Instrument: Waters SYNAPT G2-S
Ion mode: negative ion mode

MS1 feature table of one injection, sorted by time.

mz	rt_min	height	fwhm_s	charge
349.114	1.75	7.6e2	13	-
533.150	1.75	7.0e2	7	-
466.060	1.77	4.3e3	4	-
162.023	1.77	4.1e3	13	-
317.136	1.77	3.9e3	5	-
276.055	1.77	3.5e3	5	-
232.028	1.77	3.4e3	6	-
141.019	1.77	3.2e3	4	-
345.082	1.77	3.1e3	7	-
243.992	1.77	2.6e3	5	-
218.013	1.77	2.6e3	5	-
241.047	1.77	2.6e3	5	-
393.050	1.77	1.8e3	6	-
377.109	1.77	1.7e3	9	-
563.161	1.77	1.7e3	7	-
435.025	1.77	1.6e3	7	-
231.051	1.77	1.3e3	5	-
288.109	1.77	1.3e3	7	-
198.077	1.77	1.2e3	9	-
262.039	1.77	1.2e3	3	-
222.973	1.77	1.2e3	4	-
209.056	1.77	9.9e2	9	-
292.050	1.77	6.8e2	10	-
359.062	1.79	3.2e3	6	-
319.060	1.79	3.0e3	4	-
605.135	1.79	2.8e3	9	-
175.061	1.79	2.5e3	5	-
143.035	1.79	1.6e3	4	-
323.135	1.79	1.6e3	4	-
292.104	1.79	1.3e3	4	-
443.122	1.79	1.2e3	7	-
429.104	1.79	1.2e3	9	-
366.082	1.79	1.1e3	10	-
275.071	1.79	1.1e3	7	-
283.130	1.79	1.1e3	7	-
195.031	1.79	1.0e3	5	-
150.055	1.79	9.6e2	12	-
258.008	1.79	9.6e2	11	-
230.103	1.79	9.6e2	13	-
272.060	1.79	8.7e2	4	-
411.058	1.79	8.6e2	8	-
431.120	1.79	7.2e2	9	-
405.103	1.79	4.1e2	8	-
337.028	1.80	4.1e3	7	-
304.013	1.80	3.6e3	3	-
329.086	1.80	3.4e3	6	-
509.061	1.80	2.8e3	4	-
409.082	1.80	2.6e3	3	-
172.061	1.80	2.6e3	5	-
253.120	1.80	2.4e3	3	-
359.098	1.80	2.3e3	7	-
158.082	1.80	2.3e3	4	-
403.125	1.80	2.2e3	5	-
310.097	1.80	2.0e3	6	-
200.093	1.80	1.9e3	6	-
350.056	1.80	1.7e3	3	-
196.061	1.80	1.7e3	4	-
178.984	1.80	1.7e3	7	-
127.040	1.80	1.6e3	7	-
244.028	1.80	1.4e3	5	-
343.104	1.80	1.3e3	13	-
236.059	1.80	1.3e3	6	-
414.107	1.80	1.2e3	5	-
351.130	1.80	1.2e3	13	-
371.061	1.80	1.0e3	7	-
305.088	1.80	8.8e2	15	-
169.014	1.80	8.3e2	14	-
147.012	1.80	7.6e2	8	-
203.056	1.80	4.9e2	7	-
381.140	1.80	4.2e2	10	-
109.029	1.82	3.9e3	6	-
328.068	1.82	3.9e3	9	-
395.065	1.82	3.6e3	3	-
124.040	1.82	3.0e3	9	-
246.099	1.82	2.2e3	3	-
333.030	1.82	1.9e3	5	-
301.140	1.82	1.8e3	6	-
388.124	1.82	1.5e3	4	-
269.114	1.82	1.4e3	5	-
411.025	1.82	8.0e2	6	-
154.051	1.82	7.7e2	10	-
272.992	1.82	7.2e2	18	-
242.013	1.84	4.2e3	4	-
313.056	1.84	4.0e3	9	-
128.035	1.84	3.3e3	9	-
389.073	1.84	3.2e3	8	-
447.114	1.84	2.8e3	5	-
240.051	1.84	2.4e3	5	-
241.035	1.84	2.4e3	5	-
275.113	1.84	2.4e3	8	-
352.105	1.84	2.4e3	7	-
317.079	1.84	2.3e3	7	-
371.098	1.84	2.2e3	8	-
342.085	1.84	2.0e3	5	-
232.119	1.84	2.0e3	5	-
244.083	1.84	2.0e3	7	-
322.097	1.84	1.9e3	6	-
277.120	1.84	1.7e3	6	-
226.072	1.84	1.7e3	6	-
148.040	1.84	1.6e3	6	-
